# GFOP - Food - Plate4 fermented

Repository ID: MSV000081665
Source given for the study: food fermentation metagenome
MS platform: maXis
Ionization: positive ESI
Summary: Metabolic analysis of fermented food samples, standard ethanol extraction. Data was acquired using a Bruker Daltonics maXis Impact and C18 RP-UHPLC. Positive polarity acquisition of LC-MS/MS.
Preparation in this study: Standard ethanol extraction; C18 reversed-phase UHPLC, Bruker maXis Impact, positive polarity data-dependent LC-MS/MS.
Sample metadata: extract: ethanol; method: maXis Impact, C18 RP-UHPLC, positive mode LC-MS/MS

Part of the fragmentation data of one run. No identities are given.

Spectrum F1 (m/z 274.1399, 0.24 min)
strong (>30%): 205.0674
medium (5-30%): 95.0624 190.0981 206.0710 227.0494 238.1187
weak (<5%): 80.9508

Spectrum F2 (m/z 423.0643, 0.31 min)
strong (>30%): 203.0518 365.1042
medium (5-30%): 185.0418 205.0719 239.0475 265.0777 366.1129 367.1132 387.1345

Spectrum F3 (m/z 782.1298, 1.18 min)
strong (>30%): 144.0812
medium (5-30%): 145.0817 161.1069 162.1077 622.0321 623.0247

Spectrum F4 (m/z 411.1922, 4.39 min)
strong (>30%): 147.0442 177.0544
medium (5-30%): 145.0281 149.0589 178.0578 235.1445 265.1568
weak (<5%): 117.0345 148.0474 177.0211 266.1582

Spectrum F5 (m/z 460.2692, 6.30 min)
strong (>30%): 119.0860 135.0817
medium (5-30%): 107.0870 120.0905 415.2130
weak (<5%): 111.0430 115.0552 129.0555 133.0638 136.0819 147.0653 148.0691 281.1422

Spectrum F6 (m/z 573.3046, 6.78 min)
strong (>30%): 313.2738
medium (5-30%): 155.0113 314.2783
weak (<5%): 173.0189 239.2361 261.0405 313.2240 315.2750 393.2375

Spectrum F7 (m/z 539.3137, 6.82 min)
strong (>30%): 104.1078 483.2484
medium (5-30%): 146.9814 337.2733 473.1949 484.2494 502.3287 539.3137
weak (<5%): 86.0974 184.0760 240.0982 337.2065 439.2222 483.1628 503.3281 509.7799 510.2810

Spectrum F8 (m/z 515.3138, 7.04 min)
strong (>30%): 104.1080 459.2484
medium (5-30%): 146.9833 313.2744 314.2742 460.2521
weak (<5%): 86.0959 184.0769 415.2142

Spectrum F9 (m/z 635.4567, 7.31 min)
strong (>30%): 337.2069 355.2151
medium (5-30%): 243.0909 261.0988 338.2105 356.2166 373.2220 374.2271 635.4532
weak (<5%): 339.1942

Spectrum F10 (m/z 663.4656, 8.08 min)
strong (>30%): 663.4661
medium (5-30%): 622.0305
weak (<5%): 133.0857 461.2898 623.0282

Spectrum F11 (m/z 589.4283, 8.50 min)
strong (>30%): 589.4284
medium (5-30%): 411.3618 558.0087 587.5469

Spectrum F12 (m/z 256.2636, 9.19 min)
strong (>30%): 256.2626
medium (5-30%): 70.0679 81.0725 83.0873 84.0834 97.1031 98.0974 238.2515

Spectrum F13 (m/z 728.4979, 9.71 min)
strong (>30%): 184.0744 728.4975
medium (5-30%): 389.2565 505.3396 563.3793
weak (<5%): 186.1216 233.1758 447.2826

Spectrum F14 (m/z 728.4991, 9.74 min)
strong (>30%): 728.4964
medium (5-30%): 184.0743 621.4150
weak (<5%): 447.3045

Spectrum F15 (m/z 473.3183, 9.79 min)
strong (>30%): 305.1290 361.1933
medium (5-30%): 249.0669 306.1348 362.1961 417.2541 418.2621
weak (<5%): 250.0741 363.1973 473.3174

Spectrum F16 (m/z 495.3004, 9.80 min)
strong (>30%): 495.2998
weak (<5%): 323.8456

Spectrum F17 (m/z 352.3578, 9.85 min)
strong (>30%): 352.3587
medium (5-30%): 82.0653 83.0749 100.0784

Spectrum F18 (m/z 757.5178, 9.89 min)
strong (>30%): 184.0739 757.5187
weak (<5%): 185.0793 505.3423 621.4274

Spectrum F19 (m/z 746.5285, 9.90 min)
strong (>30%): 184.0729 603.5335 604.5383
medium (5-30%): 117.0920 175.1348 265.2524 308.2981 389.2489 447.2855 505.3399 563.3776 602.5229 605.5497 679.4590
weak (<5%): 95.0843 157.1048 267.2620 306.2747 341.3028 448.2949 603.4616 606.5589

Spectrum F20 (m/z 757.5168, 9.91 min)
strong (>30%): 184.0734 757.5182
weak (<5%): 185.0756 389.2526

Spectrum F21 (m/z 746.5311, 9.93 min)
strong (>30%): 184.0739 603.5362 604.5383
medium (5-30%): 117.0917 175.1334 389.2561 447.2926 505.3315 563.3787 605.5421 606.5510 621.4183 679.4625
weak (<5%): 109.1003 157.1006 265.2520 306.2780 308.2936 313.2012 339.2935 506.3372 602.5226

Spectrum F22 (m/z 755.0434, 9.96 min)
strong (>30%): 184.0732
medium (5-30%): 175.1331 389.2463 505.3354 563.3777
weak (<5%): 185.0796 447.2986

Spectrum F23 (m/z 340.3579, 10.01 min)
strong (>30%): 340.3586
medium (5-30%): 88.0775
weak (<5%): 270.3228 338.3463

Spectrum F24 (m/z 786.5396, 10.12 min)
strong (>30%): 184.0733 786.5393
medium (5-30%): 185.0757
weak (<5%): 603.5314

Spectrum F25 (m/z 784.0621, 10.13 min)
strong (>30%): 184.0736
weak (<5%): 185.0776 447.2971

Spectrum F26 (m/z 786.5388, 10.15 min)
strong (>30%): 184.0733 786.5377
weak (<5%): 185.0760 603.5353

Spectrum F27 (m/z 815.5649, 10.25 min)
strong (>30%): 184.0740 815.5613
medium (5-30%): 633.5817
weak (<5%): 117.0942 157.1042 175.1324 185.0768 207.9997 369.3368 389.2551 447.2921 505.3451 506.3406 563.3721 564.3740 621.4129 629.5482 632.5629 634.5943 675.5449 679.4543 813.6622

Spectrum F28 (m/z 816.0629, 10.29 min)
strong (>30%): 816.0632
medium (5-30%): 184.0740 633.5833
weak (<5%): 117.0931 157.1205 175.1417 186.1225 215.1451 284.8158 389.2441 447.2915 448.2953 505.3342 563.3793 564.3820 621.4136 634.5902 679.4599 680.4639 737.5060 795.5341 814.5484

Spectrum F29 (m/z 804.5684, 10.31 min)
strong (>30%): 184.0742 389.2495 447.2936 621.4187
medium (5-30%): 115.0758 117.0922 157.1052 157.1197 175.1340 186.1238 233.1732 313.1984 331.2060 390.2560 448.2981 505.3329 563.3783 622.4223 679.4626 737.5029 738.5035 795.5460

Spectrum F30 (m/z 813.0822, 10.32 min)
strong (>30%): 184.0735
medium (5-30%): 117.0915 157.1038 175.1326 185.0785 186.1232 233.1752 273.1815 389.2453 445.2739 447.2880 448.3006 505.3340 506.3353 563.3751 564.3746 621.4137 633.5793 679.4550 737.4939 750.5726 795.5505

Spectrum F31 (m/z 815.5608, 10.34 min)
strong (>30%): 815.5602
medium (5-30%): 184.0729
weak (<5%): 117.0924 157.1039 157.1243 175.1346 186.1253 233.1760 389.2544 447.2986 448.2972 505.3376 506.3458 563.3776 621.4090 633.5840 634.5817 679.4609 680.4649 737.5064 795.5358 796.5480

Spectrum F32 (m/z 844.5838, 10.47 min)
strong (>30%): 844.5821
weak (<5%): 117.0924 157.1195 175.1359 184.0729 186.1246 233.1746 284.8169 331.2158 389.2485 447.2910 505.3368 563.3797 621.4137 660.6035 675.5552 676.5597 679.4592 680.4616 737.5076 738.5092 795.5414

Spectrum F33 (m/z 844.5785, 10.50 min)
strong (>30%): 844.5810
weak (<5%): 117.0930 157.1032 157.1251 175.1353 186.1237 215.1453 233.1773 331.2234 389.2524 447.2941 505.3339 563.3766 564.3851 621.4183 622.4183 675.5525 679.4581 680.4641 737.5078 795.5407 796.5418

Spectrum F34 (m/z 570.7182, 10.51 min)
strong (>30%): 570.7198
weak (<5%): 447.2903 563.3735

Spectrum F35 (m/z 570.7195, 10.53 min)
strong (>30%): 570.7174
weak (<5%): 174.0725 351.2280 380.2465 427.9909 447.2999 563.3839

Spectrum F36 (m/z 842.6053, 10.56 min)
strong (>30%): 117.0922 157.1044 157.1234 175.1327 186.1232 233.1740 389.2508 447.2920 505.3307 563.3775 621.4204 659.5859 675.5519 679.4620 737.5031 795.5470
medium (5-30%): 251.1843 448.3004 506.3321 622.4238 676.5529 738.5108

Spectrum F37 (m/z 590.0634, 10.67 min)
strong (>30%): 590.0667
medium (5-30%): 447.2944 559.0201 587.5367

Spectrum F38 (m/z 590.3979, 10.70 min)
strong (>30%): 590.3997
medium (5-30%): 563.3775
weak (<5%): 371.2482 389.2510 447.2938

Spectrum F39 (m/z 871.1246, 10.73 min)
strong (>30%): 117.0919 157.1239 175.1319 186.1253 273.1854 389.2524 447.2915 505.3364 563.3721 621.4243 679.4594 701.5720 737.5025 853.5910
medium (5-30%): 190.9043 215.1441 233.1767 564.3829 680.4647 738.5136 795.5471 796.5546

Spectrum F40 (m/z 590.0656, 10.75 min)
strong (>30%): 590.0637
weak (<5%): 157.1036 313.1992 423.1879 447.2942 448.2956 505.3408 563.3705 564.3770 587.5398

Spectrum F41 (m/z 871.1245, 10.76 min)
strong (>30%): 99.0822 117.0926 157.1053 157.1202 175.1323 186.1236 233.1737 389.2529 447.2877 448.2959 505.3380 563.3799 564.3751 621.4193 622.4196 679.4603 680.4702 701.5719 737.5059 795.5443 853.5876
medium (5-30%): 702.5692

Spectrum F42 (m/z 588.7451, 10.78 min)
strong (>30%): 157.1025 447.2952 505.3337 558.0147 563.3750 586.0462

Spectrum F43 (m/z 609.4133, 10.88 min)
strong (>30%): 609.4105
medium (5-30%): 447.2957
weak (<5%): 117.0891 282.2784 389.2512 429.2778 505.3403 563.3745 607.5415

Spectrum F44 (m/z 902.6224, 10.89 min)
strong (>30%): 902.6251
weak (<5%): 117.0912 157.1040 175.1346 186.1248 206.1399 233.1721 273.1928 313.1892 389.2615 447.2984 448.2999 503.3269 505.3351 563.3759 621.4169 622.4276 679.4599 737.5042 795.5479 796.5498 853.5921

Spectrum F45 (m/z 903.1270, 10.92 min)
strong (>30%): 903.1245
weak (<5%): 117.0910 157.1009 175.1299 186.1227 215.1463 233.1724 389.2523 447.2922 505.3351 563.3781 621.4122 679.4631 680.4586 737.5044 738.5063 795.5436 796.5426 853.5879 900.1434 900.6415 901.6080

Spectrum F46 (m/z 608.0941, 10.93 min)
strong (>30%): 380.2524 389.2532 409.2671 438.2911 447.2951 467.3085 496.8245 505.3280 563.3634
medium (5-30%): 157.1055 186.1312 233.1194 313.1963 331.2148 351.2272 371.2383 390.2533 438.7947 496.3299 506.3450 554.8727 563.5528

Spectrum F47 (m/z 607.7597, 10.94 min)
strong (>30%): 117.0917 186.1199 313.1942 342.2238 351.2216 371.2418 380.2390 389.2503 409.2664 438.2899 438.7844 447.2939 448.2958 496.8278 505.3329 563.3755
medium (5-30%): 175.1271 197.1210 331.2119 351.7242 387.2372 467.3049

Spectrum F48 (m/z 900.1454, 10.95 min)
strong (>30%): 115.0772 117.0923 157.1040 175.1317 186.1244 233.1729 302.2092 371.2428 389.2498 447.2895 505.3359 506.3381 563.3798 621.4190 679.4584 737.5005 738.5010 795.5442 853.5792 854.5912
medium (5-30%): 622.4215 796.5378

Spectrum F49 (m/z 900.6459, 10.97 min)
strong (>30%): 99.0818 115.0754 117.0927 157.1008 157.1217 175.1319 186.1252 215.1478 233.1742 244.1676 389.2489 447.2944 505.3373 563.3757 621.4175 679.4590 680.4619 737.5060 795.5464 853.5875 854.5916
medium (5-30%): 302.2112

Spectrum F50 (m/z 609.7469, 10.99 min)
strong (>30%): 609.7468
weak (<5%): 117.0906 157.1043 175.1319 313.2002 331.2081 351.2274 371.2401 379.2422 380.2429 389.2484 400.2562 409.2679 409.7675 429.2820 438.2923 438.7922 447.2926 467.3120 496.3339 505.3352 563.3779

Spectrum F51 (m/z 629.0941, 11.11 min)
strong (>30%): 629.0943
weak (<5%): 157.1062 175.1408 186.1232 190.9015 313.2037 331.2096 342.2243 380.2499 389.2500 409.2639 438.2890 438.7868 447.2912 467.3047 505.3393 525.8593 563.3743 564.3768 583.4007 621.4155 622.4108

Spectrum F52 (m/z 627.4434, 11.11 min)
strong (>30%): 624.0337
medium (5-30%): 117.0925 186.1239 233.1797 342.2210 351.2259 380.2469 389.2534 409.2705 438.2946 438.7900 447.2920 448.3031 496.8389 497.3308 505.3327 525.3511 542.0122 563.3774 621.4247 622.4237 625.0460

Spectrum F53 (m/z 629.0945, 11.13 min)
strong (>30%): 629.0935
weak (<5%): 117.0929 233.1751 313.1978 351.2274 371.2454 380.2466 389.2533 409.2669 409.7672 438.2894 447.2920 467.3077 467.8175 496.3292 496.8290 505.3366 525.3471 554.3734 563.3724 564.3745 621.4250

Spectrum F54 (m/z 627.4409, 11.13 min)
strong (>30%): 447.2935 624.0345
medium (5-30%): 117.0911 186.1241 302.2087 313.1979 351.2220 351.7249 371.2419 380.2466 380.7468 389.2483 409.2708 409.7641 438.2834 467.3101 496.3312 505.3342 525.3493 563.3762 621.4201 625.0414

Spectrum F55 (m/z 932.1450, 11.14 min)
strong (>30%): 932.1459
weak (<5%): 117.0917 157.1056 175.1339 177.1173 186.1237 206.1385 233.1706 331.2095 447.2959 505.3344 563.3765 621.4174 679.4608 680.4641 737.5081 738.5028 795.5419 853.5964 854.5775 911.6327 929.6682

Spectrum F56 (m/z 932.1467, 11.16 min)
strong (>30%): 932.1454
weak (<5%): 117.0925 157.1040 157.1208 175.1335 186.1255 233.1742 389.2501 447.2938 505.3358 563.3770 564.3824 621.4214 622.4191 679.4567 680.4612 737.4944 738.5089 795.5426 796.5479 853.5887 929.6577

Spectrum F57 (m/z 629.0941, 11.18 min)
strong (>30%): 629.0943
weak (<5%): 157.1044 313.1983 342.2175 351.2239 371.2403 380.2459 380.7509 389.2518 409.2653 409.7687 438.2891 447.2937 467.3099 467.8162 496.3341 505.3361 525.3516 563.3810 564.3795 621.4171 622.4192

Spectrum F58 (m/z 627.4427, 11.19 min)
strong (>30%): 157.1031 351.2288 389.2517 409.2697 438.2884 447.2955 467.3103 505.3383 563.3742 621.4169 624.0338
medium (5-30%): 186.1255 371.2452 380.2465 380.7479 409.7671 429.2780 438.7903 467.8108 496.3273 622.4260 625.0413

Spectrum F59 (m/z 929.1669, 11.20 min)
strong (>30%): 115.0766 117.0928 157.1027 175.1336 186.1247 206.1419 215.1451 244.1660 389.2522 447.2893 505.3358 563.3760 564.3821 621.4179 679.4600 680.4643 737.5072 738.5120 795.5490 911.6275 929.1656
medium (5-30%): 99.0820

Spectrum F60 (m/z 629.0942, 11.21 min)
strong (>30%): 629.0941
weak (<5%): 117.0907 313.1998 331.2095 351.2251 380.2467 380.7477 389.2504 409.2663 438.2869 438.7885 447.2928 467.3047 467.8070 496.3300 496.8328 505.3354 506.3390 525.3505 563.3755 621.4167 622.4234
